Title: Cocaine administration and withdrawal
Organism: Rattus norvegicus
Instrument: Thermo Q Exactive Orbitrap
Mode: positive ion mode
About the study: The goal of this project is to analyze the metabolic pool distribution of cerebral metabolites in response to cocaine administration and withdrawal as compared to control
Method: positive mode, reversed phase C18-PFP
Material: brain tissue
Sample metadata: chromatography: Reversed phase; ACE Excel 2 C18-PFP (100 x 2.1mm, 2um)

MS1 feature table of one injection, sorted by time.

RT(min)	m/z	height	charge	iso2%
5.11	262.0	4.7e5	1	-
5.11	540.1	3.4e5	1	13
5.11	245.1	2.0e5	-	-
5.12	342.0	2.2e5	-	-
5.14	246.0	5.6e5	1	-
5.14	277.9	3.6e5	-	-
5.14	229.2	2.3e5	-	-
5.14	283.2	2.3e5	-	-
5.14	228.4	1.5e5	-	-
5.16	260.1	1.5e5	-	-
5.16	354.2	4.4e5	1	6
5.16	359.3	2.1e5	-	-
5.17	324.4	2.5e6	1	4
5.17	323.6	4.6e5	-	-
5.17	346.3	2.3e5	1	-
5.18	332.0	5.8e5	1	-
5.18	337.3	2.7e5	1	-
5.19	235.2	1.8e5	-	-
5.20	612.2	1.4e5	1	-
5.20	426.2	2.5e5	1	-
5.20	341.9	1.9e5	-	-
5.24	284.1	1.7e5	-	-
5.24	314.1	1.6e5	1	26
5.26	378.2	1.2e7	1	3
5.26	361.1	2.4e6	1	4
5.26	383.4	9.5e5	1	5
5.26	360.4	4.3e5	-	-
5.26	329.9	3.5e5	1	-
5.26	313.1	1.9e5	-	-
5.28	334.1	4.1e5	-	-
5.28	279.1	3.7e5	1	-
5.28	272.0	1.9e5	-	-
5.28	339.3	1.6e5	-	-
5.31	87.2	4.4e5	1	-
5.34	290.1	2.7e5	1	10
5.34	252.2	1.9e5	1	-
5.34	206.2	1.6e5	-	-
5.36	304.1	1.9e5	1	-
5.39	500.2	1.4e5	-	-
5.39	450.2	1.7e7	1	5
5.39	433.1	4.2e6	1	4
5.39	455.4	2.2e6	1	5
5.43	494.4	1.5e5	-	-
5.46	544.4	1.5e5	1	-
5.46	502.3	1.9e5	1	-
5.47	520.5	2.8e5	-	-
5.47	394.1	5.2e5	1	6
5.47	478.2	2.6e5	1	-
5.47	399.4	1.6e5	1	-
5.49	522.3	1.3e7	1	6
5.49	505.2	2.1e6	1	7
5.49	527.5	1.9e6	1	7
5.49	504.5	3.0e5	-	-
5.50	370.2	6.3e5	1	-
5.50	375.3	1.9e5	-	-
5.54	346.1	2.7e5	1	-
5.54	642.3	1.9e5	1	-
5.56	396.2	1.2e6	1	5
5.56	401.4	4.0e5	1	-
5.58	594.3	9.9e6	1	7
5.58	599.6	1.7e6	1	9
5.58	577.2	9.9e5	1	8
5.58	480.3	4.9e5	1	7
5.58	320.2	2.7e5	1	-
5.58	502.3	2.0e5	1	-
5.58	544.4	1.9e5	1	-
5.58	576.6	1.8e5	-	-
5.59	372.2	7.6e5	1	-
5.59	377.4	2.6e5	-	-
5.60	296.2	1.8e5	-	-
5.63	456.1	4.7e5	1	-
5.63	461.4	1.4e5	1	-
5.65	346.2	1.5e5	1	-
5.67	666.3	5.7e6	1	9
5.67	671.6	1.8e6	1	10
5.67	718.3	2.5e5	1	-
5.67	649.3	5.4e5	1	11
5.68	348.1	5.1e5	1	7
5.68	353.4	2.3e5	-	-
5.68	322.2	2.3e5	1	-
5.68	327.3	1.7e5	1	-
5.68	305.4	1.4e5	1	9
5.72	374.1	2.3e6	1	5
5.72	734.6	1.4e6	1	11
5.72	379.4	1.0e6	1	-
5.72	357.2	2.3e5	1	-
5.73	348.2	3.5e5	-	-
5.73	353.3	2.1e5	1	14
5.77	738.4	2.3e6	1	10
5.77	378.3	5.8e5	-	-
5.77	743.7	2.2e5	1	-
5.80	300.2	1.7e5	1	-
5.86	810.4	4.0e5	1	13
5.86	414.4	2.8e5	-	-
5.86	608.4	1.6e5	1	-
5.89	391.0	3.9e5	1	28
5.89	716.3	1.7e5	1	21
5.89	413.4	1.6e5	-	-
5.90	381.4	5.7e5	1	7
5.90	388.0	3.9e5	1	-
5.90	160.9	1.9e5	-	-
5.90	610.2	1.7e5	-	-
5.90	359.2	1.6e5	1	10
5.91	376.1	1.5e6	1	-
5.91	738.5	3.4e5	-	-
5.91	739.3	3.2e5	1	-
5.97	417.4	4.7e5	1	-
5.97	454.0	3.8e5	1	-
5.98	811.0	4.6e6	1	13
5.98	410.9	6.4e5	-	-
5.98	265.0	2.2e5	1	-
5.99	395.1	1.1e7	1	4
5.99	623.4	6.1e6	-	-
5.99	624.6	4.9e6	-	-
5.99	802.9	4.3e5	-	-
5.99	809.9	4.1e5	-	-
5.99	818.2	3.5e5	-	-
5.99	619.5	3.5e5	-	-
5.99	185.1	2.3e5	-	-
5.99	153.2	1.9e5	1	-
5.99	604.2	1.6e5	-	-
5.99	896.3	1.6e5	-	-
5.99	805.2	1.8e7	-	-
5.99	625.5	4.4e6	1	1
5.99	411.7	8.1e5	1	-
5.99	810.1	8.1e5	-	-
5.99	896.8	5.2e5	1	-
5.99	819.6	4.4e5	1	15
5.99	898.9	3.5e5	1	-
5.99	620.6	3.5e5	-	-
5.99	427.4	3.0e5	1	16
5.99	426.3	2.8e5	-	-
5.99	688.4	2.4e5	-	-
5.99	603.7	2.3e5	1	-
5.99	690.3	2.1e5	-	-
5.99	409.8	1.5e5	-	-
5.99	691.0	1.5e5	-	-
6.00	806.8	4.9e6	1	9
6.00	624.0	3.8e6	-	-
6.00	503.2	5.0e5	1	-
6.00	802.2	3.2e5	1	-
6.00	900.9	3.1e5	1	-
6.00	688.1	3.0e5	-	-
6.00	505.3	3.0e5	1	-
6.00	692.4	2.7e5	1	-
6.00	507.3	2.6e5	1	-
6.00	691.4	2.3e5	-	-
6.00	687.2	2.3e5	-	-
6.01	206.8	4.3e5	-	-
6.01	689.9	1.5e5	-	-
6.02	173.0	9.4e5	-	-
6.02	204.7	7.4e5	-	-
6.02	174.9	5.4e5	-	-
6.02	206.7	4.1e5	-	-
6.02	326.7	3.5e5	-	-
6.02	177.0	3.4e5	1	9
6.02	330.8	3.3e5	1	-
6.02	328.8	3.3e5	-	-
6.02	208.7	2.7e5	-	-
6.02	332.8	1.5e5	-	-
6.02	328.2	1.5e5	-	-
6.02	161.0	1.6e5	-	-
6.06	608.4	1.6e5	-	-
6.15	608.3	2.2e5	1	-
6.17	338.3	1.7e5	1	-
6.21	282.7	2.1e5	1	-
6.22	186.9	1.8e5	-	-
6.22	141.2	1.6e5	-	-
6.25	153.1	1.7e5	-	-
6.27	181.0	3.8e5	-	-
6.27	139.1	2.7e5	-	-
6.27	204.8	2.1e5	-	-
6.27	198.9	1.6e5	-	-
6.29	125.1	2.6e5	-	-
6.30	145.2	3.5e5	-	-
6.30	181.9	2.6e5	1	16
6.31	195.8	1.1e6	1	9
6.33	96.8	5.8e5	-	-
6.36	195.2	1.9e5	-	-
6.37	180.3	1.6e5	-	-
